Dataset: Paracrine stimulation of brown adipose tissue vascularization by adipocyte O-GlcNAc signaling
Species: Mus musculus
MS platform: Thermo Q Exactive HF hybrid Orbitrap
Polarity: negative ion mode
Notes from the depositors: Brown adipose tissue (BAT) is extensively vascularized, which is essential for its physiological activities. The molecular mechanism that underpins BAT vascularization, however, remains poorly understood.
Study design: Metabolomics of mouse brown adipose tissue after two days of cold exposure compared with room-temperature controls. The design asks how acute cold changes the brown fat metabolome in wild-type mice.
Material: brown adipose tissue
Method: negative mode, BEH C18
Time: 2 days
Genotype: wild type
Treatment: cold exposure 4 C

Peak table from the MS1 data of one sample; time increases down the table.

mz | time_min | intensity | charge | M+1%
149.0456 | 0.67 | 2.4e5 | - | -
293.0324 | 0.67 | 2.3e5 | - | -
284.0982 | 0.67 | 2.1e5 | - | -
141.9804 | 0.67 | 2.0e5 | - | -
116.0353 | 0.67 | 1.8e5 | - | -
370.0883 | 0.67 | 1.6e5 | - | -
164.0388 | 0.67 | 1.6e5 | - | -
131.0349 | 0.67 | 1.6e5 | - | -
325.1251 | 0.67 | 1.6e5 | - | -
282.0356 | 0.67 | 1.4e5 | - | -
176.0096 | 0.67 | 1.2e5 | - | -
193.9905 | 0.67 | 1.1e5 | - | -
175.9999 | 0.67 | 1.1e5 | - | -
168.0278 | 0.67 | 7.7e4 | - | -
161.9940 | 0.67 | 7.1e4 | - | -
426.0218 | 0.68 | 2.2e5 | - | -
299.0980 | 0.68 | 2.2e5 | - | -
250.0209 | 0.68 | 1.9e5 | - | -
270.0650 | 0.68 | 1.8e5 | - | -
245.0300 | 0.68 | 1.7e5 | - | -
189.0881 | 0.68 | 1.5e5 | - | -
172.0251 | 0.68 | 1.3e5 | - | -
196.0227 | 0.68 | 1.1e5 | - | -
588.0749 | 0.68 | 9.9e4 | - | -
229.0230 | 0.68 | 9.8e4 | - | -
560.0807 | 0.68 | 9.7e4 | - | -
202.0123 | 0.68 | 9.6e4 | - | -
325.1615 | 0.68 | 8.8e4 | - | -
257.0752 | 0.68 | 7.9e4 | - | -
93.0458 | 0.68 | 7.9e4 | - | -
232.0462 | 0.68 | 7.8e4 | - | -
516.0172 | 0.68 | 7.3e4 | - | -
177.0404 | 0.68 | 7.0e4 | - | -
307.1508 | 0.68 | 6.7e4 | - | -
151.0612 | 0.68 | 6.4e4 | - | -
144.0666 | 0.68 | 5.1e4 | - | -
221.0665 | 0.68 | 4.8e4 | - | -
207.0509 | 0.68 | 4.1e4 | - | -
266.0367 | 0.69 | 3.0e5 | - | -
520.9693 | 0.69 | 2.8e5 | - | -
228.0811 | 0.69 | 2.6e5 | - | -
86.7614 | 0.69 | 2.6e5 | - | -
348.0368 | 0.69 | 2.6e5 | - | -
468.9561 | 0.69 | 2.4e5 | - | -
278.1242 | 0.69 | 2.1e5 | - | -
168.0182 | 0.69 | 1.9e5 | - | -
349.9982 | 0.69 | 1.9e5 | - | -
171.0775 | 0.69 | 1.8e5 | - | -
178.0179 | 0.69 | 1.7e5 | - | -
122.0248 | 0.69 | 1.7e5 | - | -
188.0928 | 0.69 | 1.7e5 | - | -
296.1349 | 0.69 | 1.7e5 | - | -
400.0063 | 0.69 | 1.7e5 | - | -
414.0429 | 0.69 | 1.7e5 | - | -
506.0910 | 0.69 | 1.6e5 | - | -
334.0243 | 0.69 | 1.6e5 | - | -
504.9962 | 0.69 | 1.5e5 | - | -
256.9902 | 0.69 | 1.3e5 | - | -
281.0362 | 0.69 | 1.2e5 | - | -
467.9934 | 0.69 | 9.5e4 | - | -
110.0248 | 0.69 | 9.2e4 | - | -
340.9517 | 0.69 | 8.8e4 | - | -
722.0965 | 0.69 | 7.1e4 | - | -
83.0138 | 0.69 | 4.8e4 | - | -
216.0215 | 0.69 | 4.5e4 | - | -
104.9539 | 0.70 | 3.1e5 | - | -
222.0981 | 0.70 | 2.9e5 | - | -
335.0608 | 0.70 | 2.8e5 | - | -
311.0495 | 0.70 | 2.3e5 | - | -
327.9695 | 0.70 | 1.8e5 | - | -
536.9434 | 0.70 | 1.8e5 | - | -
118.9308 | 0.70 | 1.7e5 | - | -
142.0510 | 0.70 | 1.4e5 | - | -
92.0254 | 0.70 | 1.2e5 | - | -
100.0404 | 0.70 | 1.1e5 | - | -
558.9267 | 0.70 | 1.0e5 | - | -
327.0234 | 0.70 | 1.0e5 | - | -
542.9512 | 0.70 | 1.0e5 | - | -
132.0666 | 0.70 | 9.1e4 | - | -
417.9859 | 0.70 | 9.0e4 | - | -
320.0338 | 0.70 | 8.9e4 | - | -
365.9723 | 0.70 | 8.5e4 | - | -
395.0111 | 0.70 | 7.9e4 | - | -
395.9568 | 0.70 | 7.3e4 | - | -
136.0282 | 0.70 | 7.2e4 | - | -
232.9443 | 0.70 | 6.8e4 | - | -
433.9593 | 0.70 | 6.7e4 | - | -
187.9966 | 0.70 | 6.6e4 | - | -
251.9889 | 0.70 | 6.6e4 | - | -
236.0151 | 0.70 | 5.5e4 | - | -
209.9661 | 0.70 | 4.2e4 | - | -
259.9819 | 0.71 | 2.4e5 | - | -
180.9310 | 0.71 | 1.8e5 | - | -
238.9315 | 0.71 | 1.6e5 | - | -
411.9308 | 0.71 | 1.5e5 | - | -
427.9047 | 0.71 | 1.4e5 | - | -
254.9261 | 0.71 | 1.3e5 | - | -
271.0060 | 0.71 | 1.2e5 | - | -
351.0348 | 0.71 | 1.2e5 | - | -
338.8877 | 0.71 | 1.1e5 | - | -
322.8928 | 0.71 | 9.9e4 | - | -
218.9925 | 0.71 | 9.4e4 | - | -
152.0232 | 0.71 | 8.6e4 | - | -
316.0413 | 0.71 | 7.7e4 | - | -
250.0306 | 0.71 | 7.6e4 | - | -
306.9188 | 0.71 | 7.0e4 | - | -
419.0220 | 0.71 | 7.0e4 | - | -
336.0078 | 0.71 | 6.9e4 | - | -
120.9278 | 0.71 | 6.8e4 | - | -
422.8490 | 0.71 | 5.2e4 | - | -
292.9873 | 0.71 | 5.1e4 | - | -
186.9181 | 0.71 | 4.8e4 | - | -
186.9389 | 0.71 | 3.9e4 | - | -
501.9460 | 0.71 | 3.6e4 | - | -
351.9816 | 0.71 | 3.6e4 | - | -
219.0134 | 0.72 | 3.0e5 | - | -
343.9435 | 0.72 | 2.7e5 | - | -
264.0277 | 0.72 | 2.7e5 | - | -
270.9000 | 0.72 | 2.3e5 | - | -
275.9558 | 0.72 | 1.8e5 | - | -
254.9054 | 0.72 | 1.6e5 | - | -
359.9173 | 0.72 | 1.5e5 | - | -
286.8739 | 0.72 | 1.2e5 | - | -
354.8615 | 0.72 | 1.0e5 | - | -
338.8669 | 0.72 | 8.7e4 | - | -
234.9873 | 0.72 | 8.5e4 | - | -
170.9443 | 0.72 | 8.3e4 | - | -
332.0152 | 0.72 | 7.9e4 | - | -
324.9566 | 0.72 | 7.6e4 | - | -
240.0100 | 0.72 | 6.2e4 | - | -
199.0700 | 0.72 | 6.1e4 | - | -
290.0368 | 0.72 | 6.0e4 | - | -
479.9175 | 0.72 | 6.0e4 | - | -
308.9828 | 0.72 | 5.8e4 | - | -
322.9136 | 0.72 | 4.9e4 | - | -
304.9267 | 0.72 | 4.1e4 | - | -
176.0442 | 0.72 | 3.6e4 | - | -
384.9351 | 0.73 | 2.6e5 | - | -
536.8828 | 0.73 | 1.3e5 | - | -
224.9990 | 0.73 | 1.3e5 | - | -
334.0753 | 0.73 | 1.2e5 | - | -
254.0255 | 0.73 | 1.1e5 | - | -
495.8915 | 0.73 | 8.0e4 | - | -
293.0487 | 0.73 | 7.1e4 | - | -
270.8791 | 0.73 | 7.0e4 | - | -
238.0233 | 0.73 | 6.3e4 | - | -
511.8652 | 0.73 | 5.9e4 | - | -
563.8794 | 0.73 | 5.4e4 | - | -
224.0150 | 0.73 | 5.4e4 | - | -
287.0008 | 0.73 | 5.2e4 | - | -
579.8539 | 0.73 | 4.8e4 | - | -
256.9026 | 0.73 | 4.7e4 | - | -
240.9731 | 0.73 | 3.5e4 | - | -
377.0664 | 0.73 | 3.4e4 | - | -
552.8569 | 0.74 | 3.1e5 | 1 | 11
84.9907 | 0.74 | 3.0e5 | - | -
86.9863 | 0.74 | 2.9e5 | - | -
252.0463 | 0.74 | 2.3e5 | - | -
652.7943 | 0.74 | 2.2e5 | 1 | 12
154.9739 | 0.74 | 2.1e5 | - | -
636.8203 | 0.74 | 2.1e5 | - | -
284.0183 | 0.74 | 1.6e5 | - | -
620.8467 | 0.74 | 1.2e5 | - | -
720.7827 | 0.74 | 1.1e5 | - | -
704.8090 | 0.74 | 9.4e4 | - | -
452.9223 | 0.74 | 9.2e4 | - | -
570.8297 | 0.74 | 9.2e4 | - | -
297.0467 | 0.74 | 7.8e4 | - | -
268.0201 | 0.74 | 6.9e4 | - | -
443.8786 | 0.74 | 6.5e4 | - | -
236.9393 | 0.74 | 5.3e4 | - | -
534.7894 | 0.74 | 5.3e4 | - | -
688.8355 | 0.74 | 4.4e4 | - | -
638.8189 | 0.74 | 4.4e4 | - | -
214.9191 | 0.74 | 4.2e4 | - | -
306.0109 | 0.74 | 3.6e4 | - | -
310.0964 | 0.74 | 3.5e4 | - | -
102.9603 | 0.74 | 3.3e4 | - | -
772.7967 | 0.74 | 2.9e4 | - | -
290.1719 | 0.74 | 2.7e4 | - | -
340.9306 | 0.74 | 2.6e4 | - | -
470.8946 | 0.74 | 2.5e4 | - | -
448.8306 | 0.75 | 2.8e5 | - | -
232.0049 | 0.75 | 2.4e5 | - | -
152.9782 | 0.75 | 2.0e5 | - | -
600.7795 | 0.75 | 1.5e5 | - | -
168.9521 | 0.75 | 1.5e5 | - | -
532.7911 | 0.75 | 1.3e5 | - | -
668.7678 | 0.75 | 1.3e5 | - | -
298.8802 | 0.75 | 1.1e5 | - | -
309.0789 | 0.75 | 9.8e4 | - | -
736.7559 | 0.75 | 9.2e4 | - | -
325.0531 | 0.75 | 9.1e4 | - | -
450.8286 | 0.75 | 8.7e4 | - | -
670.7665 | 0.75 | 7.9e4 | - | -
393.0405 | 0.75 | 7.4e4 | - | -
170.9478 | 0.75 | 7.4e4 | - | -
752.7322 | 0.75 | 7.0e4 | - | -
602.7772 | 0.75 | 6.3e4 | - | -
381.0083 | 0.75 | 5.8e4 | - | -
